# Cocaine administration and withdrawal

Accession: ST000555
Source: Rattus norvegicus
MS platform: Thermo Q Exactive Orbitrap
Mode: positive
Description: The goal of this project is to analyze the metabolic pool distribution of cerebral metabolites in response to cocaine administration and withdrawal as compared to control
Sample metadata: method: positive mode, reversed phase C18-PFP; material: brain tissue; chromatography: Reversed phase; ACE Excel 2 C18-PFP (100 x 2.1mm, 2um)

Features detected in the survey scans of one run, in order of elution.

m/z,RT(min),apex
786.0,4.01,5.2e4
925.8,4.01,3.7e4
789.1,4.01,3.6e4
790.1,4.01,3.4e4
783.0,4.01,3.2e4
808.2,4.01,3.1e4
981.1,4.01,2.7e4
569.0,4.02,9.7e4
391.1,4.02,5.1e4
959.8,4.02,4.8e4
560.4,4.02,4.0e4
895.0,4.02,3.1e4
905.7,4.02,2.9e4
392.4,4.02,2.9e4
937.9,4.02,2.8e4
812.8,4.02,2.8e4
957.2,4.03,1.2e5
975.3,4.03,3.7e4
803.1,4.03,3.5e4
804.2,4.03,3.4e4
869.7,4.03,3.3e4
885.1,4.03,3.0e4
913.4,4.03,2.8e4
977.2,4.03,2.8e4
952.4,4.03,7.7e4
972.7,4.03,3.8e4
958.8,4.03,3.7e4
870.3,4.03,2.8e4
971.5,4.03,2.7e4
916.9,4.04,5.3e4
928.8,4.04,4.9e4
849.4,4.04,4.0e4
600.0,4.05,9.8e4
95.0,4.05,5.1e4
407.4,4.05,3.7e4
592.3,4.05,3.5e4
946.2,4.05,2.9e4
405.7,4.06,9.2e4
939.9,4.06,4.1e4
582.5,4.06,3.4e4
363.1,4.06,3.0e4
129.2,4.06,6.8e4
983.2,4.06,6.3e4
300.2,4.06,4.7e4
948.9,4.06,3.3e4
301.3,4.07,3.5e4
161.1,4.08,7.3e4
170.2,4.08,3.9e4
907.5,4.08,3.6e4
89.3,4.08,3.1e4
863.1,4.08,3.0e4
420.3,4.08,8.0e4
194.1,4.08,5.5e4
422.1,4.08,4.1e4
612.9,4.08,3.7e4
604.4,4.08,3.6e4
837.5,4.08,3.4e4
302.1,4.08,3.0e4
984.0,4.08,2.8e4
403.1,4.09,3.5e4
858.2,4.09,3.1e4
848.4,4.10,8.1e4
331.2,4.10,4.4e4
326.1,4.10,4.3e4
855.2,4.10,3.9e4
295.1,4.10,3.8e4
860.0,4.10,3.7e4
875.6,4.10,3.1e4
360.2,4.10,2.9e4
993.7,4.10,2.8e4
643.6,4.11,1.0e5
981.8,4.11,8.1e4
916.2,4.11,5.4e4
859.6,4.11,4.5e4
762.9,4.11,3.5e4
888.4,4.11,3.0e4
867.7,4.11,2.8e4
827.2,4.11,2.7e4
745.5,4.11,1.2e5
913.7,4.11,6.1e4
956.5,4.11,4.4e4
870.0,4.11,4.3e4
417.9,4.11,3.5e4
634.8,4.11,3.4e4
865.3,4.11,3.0e4
752.7,4.11,2.8e4
423.8,4.11,2.8e4
884.1,4.11,2.8e4
981.2,4.12,1.1e5
812.9,4.12,9.6e4
976.5,4.12,8.7e4
914.0,4.12,6.7e4
832.0,4.12,5.7e4
894.1,4.12,5.0e4
926.9,4.12,4.8e4
895.4,4.12,4.1e4
921.1,4.12,4.1e4
958.3,4.12,4.0e4
955.8,4.12,3.9e4
834.7,4.12,3.8e4
919.8,4.12,3.7e4
842.9,4.12,3.6e4
943.5,4.12,2.9e4
988.7,4.12,2.9e4
873.7,4.12,2.9e4
418.3,4.12,2.8e4
173.1,4.13,8.9e4
426.3,4.13,5.3e4
926.1,4.13,4.0e4
913.1,4.13,3.5e4
429.3,4.13,3.5e4
794.1,4.13,2.7e4
889.3,4.13,2.7e4
795.1,4.13,2.8e4
347.3,4.14,4.6e4
868.9,4.14,4.5e4
438.1,4.14,3.2e4
985.0,4.14,3.1e4
346.2,4.15,5.3e4
444.1,4.15,4.9e4
438.4,4.15,4.8e4
298.2,4.15,4.7e4
451.3,4.15,4.6e4
432.6,4.15,4.1e4
658.2,4.15,3.3e4
299.2,4.15,3.1e4
942.3,4.16,6.1e4
315.0,4.16,5.5e4
785.5,4.16,4.0e4
316.1,4.16,3.8e4
995.9,4.16,3.8e4
905.9,4.16,3.4e4
942.6,4.17,7.5e4
812.0,4.17,6.5e4
459.7,4.17,3.0e4
806.1,4.18,1.2e5
466.1,4.18,6.5e4
224.2,4.18,6.1e4
447.5,4.18,5.3e4
813.6,4.18,4.5e4
458.8,4.18,4.4e4
826.1,4.18,4.2e4
453.1,4.18,4.0e4
679.7,4.18,2.9e4
874.3,4.18,2.9e4
962.5,4.18,2.9e4
678.8,4.18,2.8e4
464.3,4.18,1.1e5
687.8,4.18,7.5e4
811.4,4.18,6.3e4
94.8,4.18,4.1e4
824.6,4.18,3.6e4
892.2,4.18,3.4e4
886.8,4.18,3.4e4
827.9,4.18,3.2e4
969.4,4.18,3.1e4
947.0,4.18,3.0e4
926.9,4.18,2.9e4
872.1,4.19,1.1e5
939.2,4.19,9.1e4
928.4,4.19,5.2e4
877.3,4.19,4.3e4
882.6,4.19,4.0e4
949.3,4.19,3.6e4
853.3,4.19,3.4e4
885.9,4.19,3.1e4
823.8,4.19,2.9e4
904.3,4.19,2.7e4
286.3,4.20,8.0e4
480.8,4.20,6.0e4
950.5,4.20,5.5e4
467.7,4.20,5.1e4
473.5,4.20,5.0e4
294.3,4.20,4.9e4
879.0,4.20,3.9e4
945.6,4.20,3.9e4
287.2,4.20,3.6e4
881.7,4.20,3.4e4
965.4,4.20,3.1e4
285.3,4.20,2.8e4
937.7,4.21,1.0e5
709.5,4.21,9.4e4
951.3,4.21,5.5e4
953.3,4.21,4.6e4
462.1,4.21,4.0e4
879.7,4.21,3.8e4
816.6,4.21,3.8e4
814.2,4.21,2.9e4
954.3,4.21,6.6e4
860.4,4.21,4.9e4
935.4,4.21,3.6e4
731.4,4.22,6.6e4
476.6,4.22,6.2e4
175.0,4.22,4.9e4
949.8,4.22,4.9e4
868.3,4.22,2.8e4
495.3,4.23,7.1e4
488.0,4.23,5.9e4
482.4,4.23,5.7e4
489.0,4.23,3.4e4
